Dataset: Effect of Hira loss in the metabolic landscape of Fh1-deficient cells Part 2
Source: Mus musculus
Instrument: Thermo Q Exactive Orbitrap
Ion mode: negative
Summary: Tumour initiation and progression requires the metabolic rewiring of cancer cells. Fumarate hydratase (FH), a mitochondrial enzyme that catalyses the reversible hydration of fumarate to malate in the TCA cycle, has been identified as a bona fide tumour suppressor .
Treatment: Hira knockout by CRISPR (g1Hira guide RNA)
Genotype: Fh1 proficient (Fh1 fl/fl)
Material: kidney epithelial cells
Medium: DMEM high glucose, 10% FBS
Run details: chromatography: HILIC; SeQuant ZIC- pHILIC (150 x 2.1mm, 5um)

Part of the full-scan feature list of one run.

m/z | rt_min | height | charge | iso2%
194.908 | 18.22 | 1.1e6 | - | -
398.792 | 18.22 | 9.8e5 | - | -
116.960 | 18.24 | 2.5e7 | 1 | 8
160.949 | 18.24 | 1.4e7 | 1 | 7
139.976 | 18.24 | 1.0e7 | - | -
198.905 | 18.24 | 7.3e6 | 1 | 14
95.986 | 18.24 | 6.2e6 | - | -
276.854 | 18.24 | 4.6e6 | 1 | 21
72.970 | 18.24 | 3.9e6 | - | -
154.915 | 18.24 | 2.4e6 | - | -
358.800 | 18.24 | 2.1e6 | - | -
298.862 | 18.24 | 1.1e6 | - | -
420.800 | 18.24 | 9.6e5 | - | -
236.861 | 18.26 | 1.0e7 | 1 | 20
336.818 | 18.26 | 1.9e6 | - | -
292.828 | 18.26 | 1.2e6 | - | -
101.061 | 18.41 | 7.3e6 | - | -
94.981 | 18.41 | 9.8e5 | - | -
129.092 | 18.62 | 1.2e6 | - | -
129.092 | 18.98 | 1.2e6 | - | -
87.045 | 19.09 | 1.4e6 | - | -
91.022 | 19.13 | 3.1e6 | - | -
171.139 | 19.22 | 1.7e6 | - | -
129.092 | 19.22 | 1.2e6 | - | -
121.030 | 19.24 | 1.1e6 | - | -
96.970 | 19.26 | 1.2e6 | - | -
100.986 | 19.32 | 3.2e6 | - | -
116.929 | 19.32 | 1.5e6 | - | -
162.960 | 19.32 | 1.1e6 | - | -
101.061 | 19.37 | 7.5e6 | - | -
96.970 | 19.41 | 1.1e6 | - | -
101.061 | 19.43 | 7.3e6 | - | -
129.092 | 19.43 | 1.2e6 | - | -
101.061 | 19.54 | 7.3e6 | - | -
128.035 | 19.56 | 9.6e5 | - | -
96.970 | 19.58 | 1.1e6 | - | -
91.022 | 19.64 | 3.1e6 | - | -
91.022 | 19.77 | 3.2e6 | - | -
101.061 | 19.86 | 7.5e6 | 1 | -
91.022 | 20.11 | 3.1e6 | - | -
121.030 | 20.11 | 1.1e6 | - | -
129.092 | 20.17 | 1.2e6 | - | -
91.022 | 20.26 | 3.1e6 | - | -
101.061 | 20.49 | 7.3e6 | - | -
169.098 | 20.66 | 1.7e6 | 1 | -
94.993 | 20.68 | 1.2e6 | - | -
91.022 | 20.83 | 3.1e6 | - | -
101.061 | 20.90 | 7.5e6 | - | -
91.022 | 20.94 | 2.9e6 | - | -
101.061 | 21.07 | 7.5e6 | - | -
91.022 | 21.11 | 3.1e6 | - | -
129.092 | 21.21 | 1.2e6 | - | -
101.061 | 21.41 | 7.3e6 | - | -
129.092 | 21.47 | 1.2e6 | - | -
101.061 | 21.49 | 7.7e6 | - | -
87.045 | 21.49 | 1.4e6 | - | -
101.061 | 21.62 | 7.7e6 | - | -
101.061 | 21.81 | 7.9e6 | - | -
128.035 | 21.94 | 1.0e6 | - | -
129.092 | 22.13 | 1.3e6 | - | -
91.022 | 22.17 | 3.2e6 | - | -
128.035 | 22.36 | 1.0e6 | - | -
128.035 | 22.53 | 1.0e6 | - | -
101.061 | 22.64 | 8.1e6 | - | -
91.022 | 22.76 | 3.3e6 | - | -
171.139 | 23.08 | 1.9e6 | - | -
166.054 | 23.13 | 3.1e6 | - | -
101.061 | 23.23 | 8.5e6 | - | -
166.054 | 23.25 | 3.2e6 | - | -
87.045 | 23.25 | 1.6e6 | - | -
129.092 | 23.38 | 1.4e6 | - | -
129.092 | 23.68 | 1.3e6 | - | -
128.035 | 23.70 | 9.7e5 | - | -
101.061 | 23.72 | 8.1e6 | - | -
171.139 | 23.81 | 1.8e6 | - | -
166.054 | 23.89 | 3.4e6 | - | -
128.035 | 23.91 | 9.8e5 | - | -
101.061 | 23.93 | 8.5e6 | 1 | -
101.061 | 24.04 | 8.4e6 | - | -
171.139 | 24.04 | 1.8e6 | - | -
101.061 | 24.15 | 8.4e6 | - | -
129.092 | 24.15 | 1.4e6 | - | -
166.054 | 24.44 | 3.6e6 | - | -
101.061 | 24.63 | 8.5e6 | - | -
166.054 | 24.68 | 3.7e6 | - | -
129.092 | 24.82 | 1.4e6 | - | -
91.022 | 24.97 | 3.2e6 | - | -
